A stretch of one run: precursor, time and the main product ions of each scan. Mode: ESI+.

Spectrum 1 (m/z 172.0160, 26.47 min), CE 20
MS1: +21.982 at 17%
45.865 26
61.501 26
62.570 26
64.656 26
70.956 100
88.907 26
139.236 26
143.275 26
151.003 26

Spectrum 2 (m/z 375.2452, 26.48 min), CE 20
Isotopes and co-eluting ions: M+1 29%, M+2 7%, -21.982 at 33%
75.094 2
146.145 2
169.045 2
184.045 2
187.113 7
198.950 10
237.888 2
246.147 2
249.112 6
258.227 2
296.042 2
318.713 12
375.244 100

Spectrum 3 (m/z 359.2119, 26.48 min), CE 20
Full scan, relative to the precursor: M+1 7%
106.932 23
160.926 23
175.997 62
187.873 23
237.995 95
259.795 23
280.715 23
286.853 95
297.366 23
308.041 23
312.137 23
330.802 23
345.039 23
359.216 100

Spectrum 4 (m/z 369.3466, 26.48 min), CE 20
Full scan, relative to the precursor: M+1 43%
57.068 27
61.039 69
70.094 14
110.948 14
165.088 55
174.962 61
181.093 14
233.019 100
233.223 56
270.141 16
297.106 14
307.297 14
320.726 14

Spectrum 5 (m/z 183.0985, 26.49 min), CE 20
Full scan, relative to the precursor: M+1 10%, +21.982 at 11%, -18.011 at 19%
42.078 100
45.509 100
52.862 100
57.145 100
58.887 100
77.113 100
86.447 100
116.374 100
117.770 100
121.017 100
122.557 100
175.336 100
178.144 100

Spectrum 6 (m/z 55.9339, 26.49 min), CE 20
40.944 9
46.533 9
55.933 100

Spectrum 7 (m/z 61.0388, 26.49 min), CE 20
52.506 100

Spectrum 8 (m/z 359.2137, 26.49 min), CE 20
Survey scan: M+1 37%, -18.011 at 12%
54.004 15
154.860 15
178.799 15
189.116 15
232.892 15
243.290 15
285.688 15
287.854 15
293.837 15
332.336 15
341.005 15
359.214 100

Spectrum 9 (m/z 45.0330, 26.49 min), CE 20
45.322 100

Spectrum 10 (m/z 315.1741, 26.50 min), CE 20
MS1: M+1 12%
44.056 100
61.038 64
120.109 16
146.925 60
165.161 16
178.981 72
199.915 67
221.867 16
288.783 16

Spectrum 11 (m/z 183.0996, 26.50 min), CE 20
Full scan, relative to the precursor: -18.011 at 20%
45.880 100
64.797 100
76.168 100
79.406 100
135.816 100
137.300 100
137.403 100
140.201 100
154.531 100
160.783 100
172.620 100

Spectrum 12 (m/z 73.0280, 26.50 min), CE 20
40.968 12
43.989 100
44.151 12

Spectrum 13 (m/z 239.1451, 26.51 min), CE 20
45.033 100
47.530 3
51.918 3
55.645 3
56.157 3
56.773 3
58.677 3
62.996 3
71.893 3
83.480 3
89.058 17
131.952 5
132.383 3
150.259 3
158.372 3
163.959 3
169.938 19
184.418 3
192.660 3
200.042 3
201.556 3
212.336 3

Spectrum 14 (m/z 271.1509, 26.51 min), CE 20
53.037 33
63.969 75
68.090 25
93.067 64
107.925 31
141.946 25
167.175 25
172.203 25
174.066 47
204.809 25
211.942 100

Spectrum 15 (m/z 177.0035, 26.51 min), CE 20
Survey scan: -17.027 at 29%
55.934 100
70.063 17
95.111 17
149.008 32

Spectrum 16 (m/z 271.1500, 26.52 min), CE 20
58.064 100
60.020 21
67.013 21
121.063 83
171.805 21
184.926 21
212.212 21
234.080 21
249.165 21
260.779 21

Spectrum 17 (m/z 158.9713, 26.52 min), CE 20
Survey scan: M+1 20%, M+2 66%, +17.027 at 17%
54.560 16
56.942 100
59.506 16
62.243 16
70.206 16
111.422 16
126.115 16
147.390 16

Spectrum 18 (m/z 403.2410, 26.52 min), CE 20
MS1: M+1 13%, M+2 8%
67.053 29
67.958 21
113.878 21
129.944 21
165.925 21
168.070 21
175.985 98
184.015 21
203.179 21
225.945 21
229.010 21
294.770 21
403.242 100

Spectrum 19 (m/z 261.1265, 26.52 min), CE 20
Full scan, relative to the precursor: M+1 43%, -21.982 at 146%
86.950 26
123.005 5
141.849 5
145.060 17
193.205 5
254.056 5
257.273 5
261.127 100

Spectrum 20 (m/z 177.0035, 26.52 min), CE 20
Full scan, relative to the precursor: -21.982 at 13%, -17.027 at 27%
47.947 33
53.084 33
73.903 33
99.004 33
119.052 100
122.916 33
164.842 33

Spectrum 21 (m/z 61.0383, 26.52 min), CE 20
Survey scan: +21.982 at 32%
43.256 100
48.681 100
50.157 100
53.251 100

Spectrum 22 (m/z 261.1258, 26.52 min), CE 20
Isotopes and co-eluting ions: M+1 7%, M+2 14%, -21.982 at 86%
43.016 63
60.911 13
132.002 88
134.836 13
140.961 72
165.086 70
172.073 57
200.990 36
234.078 13
254.784 39
261.126 100

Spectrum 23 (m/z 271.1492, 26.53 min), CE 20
45.032 100
148.986 89
183.909 60
212.998 77

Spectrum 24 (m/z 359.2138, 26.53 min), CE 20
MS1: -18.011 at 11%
40.018 20
57.070 100
111.038 20
161.038 20
359.216 91

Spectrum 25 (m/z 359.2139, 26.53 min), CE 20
41.955 18
129.101 18
130.976 76
142.126 18
193.149 18
235.798 18
245.982 100
285.955 98
341.301 64
350.668 18

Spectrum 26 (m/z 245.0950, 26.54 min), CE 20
55.934 64
67.053 100
81.956 21
106.921 81
149.924 90
149.939 26
186.153 21
198.050 21
238.820 21

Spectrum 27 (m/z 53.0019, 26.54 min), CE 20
52.985 100

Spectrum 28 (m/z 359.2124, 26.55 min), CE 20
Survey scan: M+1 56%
194.957 17
202.870 72
202.987 17
237.263 17
241.021 17
252.850 100
318.947 60
339.341 19
359.217 87

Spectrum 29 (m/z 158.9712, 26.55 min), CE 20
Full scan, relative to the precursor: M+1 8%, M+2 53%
51.207 11
56.941 100
57.648 11
57.756 11
64.231 11
71.076 34
74.814 11
97.549 11
99.295 11
100.861 11

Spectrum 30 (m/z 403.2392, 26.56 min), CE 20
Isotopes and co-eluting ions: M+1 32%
192.889 54
291.286 20
323.821 100
341.966 59
344.797 74
403.242 52

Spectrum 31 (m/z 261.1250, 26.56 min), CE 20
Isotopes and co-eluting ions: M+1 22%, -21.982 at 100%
51.939 81
56.941 79
72.079 81
124.079 21
148.988 72
154.156 21
156.975 100
158.891 21
160.209 21
204.998 21
261.122 28

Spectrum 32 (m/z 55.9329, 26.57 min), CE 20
55.934 100

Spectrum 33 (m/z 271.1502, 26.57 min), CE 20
53.039 44
61.038 67
115.953 64
133.006 16
140.978 30
150.920 100
152.929 89
167.045 15
170.902 15
182.003 71
207.083 44
238.786 15
254.245 66
259.132 36

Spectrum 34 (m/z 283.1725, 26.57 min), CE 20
41.948 9
43.018 53
43.054 100
45.032 41
45.641 9
45.890 12
47.981 15
49.586 9
52.502 9
55.230 9
56.055 46
59.019 9
69.572 9
81.956 9
90.004 9
116.961 38
133.084 50
156.995 41
165.227 9
177.090 44
233.722 9
242.956 12
248.005 9
274.347 9

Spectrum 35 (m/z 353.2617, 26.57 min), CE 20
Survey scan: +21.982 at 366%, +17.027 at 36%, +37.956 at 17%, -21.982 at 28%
113.962 19
140.929 19
159.018 89
256.878 60
275.935 19
283.945 19
292.075 100
319.225 19

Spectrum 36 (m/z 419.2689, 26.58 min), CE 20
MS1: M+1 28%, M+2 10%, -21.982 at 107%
54.010 22
61.037 15
71.989 6
72.944 6
78.914 6
135.905 25
144.040 6
194.004 26
255.150 6
256.117 6
275.077 6
292.981 6
309.891 40
312.290 15
387.760 6
406.914 6
419.271 100

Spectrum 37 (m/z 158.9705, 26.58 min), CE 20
43.045 15
47.952 15
55.933 84
56.941 100
58.139 15
78.423 15
83.216 15
86.915 15
89.049 15
106.125 15
115.102 15
115.439 15
128.109 15
136.167 15
152.883 15

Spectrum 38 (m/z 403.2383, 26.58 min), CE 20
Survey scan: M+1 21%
57.049 7
61.938 7
83.885 7
102.987 7
119.154 7
141.860 7
165.990 7
178.211 7
182.874 7
195.069 7
196.882 31
235.277 7
319.067 7
344.955 38
360.794 7
362.252 7
367.825 7
373.150 7
403.240 100

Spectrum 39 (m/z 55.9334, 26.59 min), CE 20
55.932 100

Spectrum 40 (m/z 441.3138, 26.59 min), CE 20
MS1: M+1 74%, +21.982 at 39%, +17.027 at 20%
45.033 100
61.039 79
71.087 55
72.088 34
82.001 8
89.044 13
93.068 24
112.123 8
118.077 46
135.863 8
165.086 16
207.914 45
219.953 18
219.970 13
251.027 8
271.152 37
278.796 8
296.261 8
339.150 8
432.124 8

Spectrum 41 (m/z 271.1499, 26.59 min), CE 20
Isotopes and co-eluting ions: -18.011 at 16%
75.886 15
85.104 15
91.054 100
91.869 15
108.132 15
147.852 15
178.004 69
202.921 54
210.964 64
225.860 15
254.246 64

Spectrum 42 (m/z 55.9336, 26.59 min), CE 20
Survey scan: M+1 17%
41.810 9
45.710 9
55.934 100

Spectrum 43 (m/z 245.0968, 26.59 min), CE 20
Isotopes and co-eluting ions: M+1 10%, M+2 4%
58.063 100
121.138 17
214.121 17
239.955 17

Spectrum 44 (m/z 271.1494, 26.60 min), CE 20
86.038 26
88.118 26
89.961 100
98.084 26
108.083 26
132.908 91
198.218 26
208.120 26

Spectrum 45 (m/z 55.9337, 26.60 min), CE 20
40.913 10
46.693 10
49.129 10
55.932 100

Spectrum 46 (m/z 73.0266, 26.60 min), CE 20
43.983 100
55.935 81
69.608 24

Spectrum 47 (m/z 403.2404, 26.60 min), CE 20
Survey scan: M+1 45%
73.978 8
120.065 8
159.145 8
175.785 8
197.078 8
237.236 8
263.742 8
279.174 8
331.108 8
368.338 8
371.670 8
403.238 100

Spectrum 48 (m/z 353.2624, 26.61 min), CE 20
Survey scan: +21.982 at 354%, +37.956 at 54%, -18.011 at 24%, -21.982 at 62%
43.054 100
45.033 100
71.077 59
74.953 71
76.896 26
82.115 26
84.957 26
91.872 26
95.130 26
105.075 26
109.100 94
144.869 26
261.877 26
266.885 26
306.328 26
317.223 26
318.658 26

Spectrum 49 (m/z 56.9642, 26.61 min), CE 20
55.933 100
56.556 20

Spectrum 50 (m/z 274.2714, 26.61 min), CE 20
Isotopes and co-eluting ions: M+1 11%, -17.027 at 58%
43.054 100
156.869 17
162.894 17
178.198 17

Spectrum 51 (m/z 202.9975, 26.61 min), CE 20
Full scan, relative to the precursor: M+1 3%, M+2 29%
125.921 100
159.844 100
174.226 100
191.109 100

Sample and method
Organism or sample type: Homo sapiens
Mass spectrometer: Bruker TIMS tof MS
Preparation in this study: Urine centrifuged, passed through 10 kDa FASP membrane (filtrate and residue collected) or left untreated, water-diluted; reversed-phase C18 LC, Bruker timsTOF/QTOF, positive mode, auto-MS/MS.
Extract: FASP filtrate
Material: urine
Sample: sample source: Urine; chromatography: Reversed phase; Bruker Intensity Solo 1.8 C18-2 (2.1 × 100 mm 1.8 μm 90 Å); factor: Metabolite peak Area
Project: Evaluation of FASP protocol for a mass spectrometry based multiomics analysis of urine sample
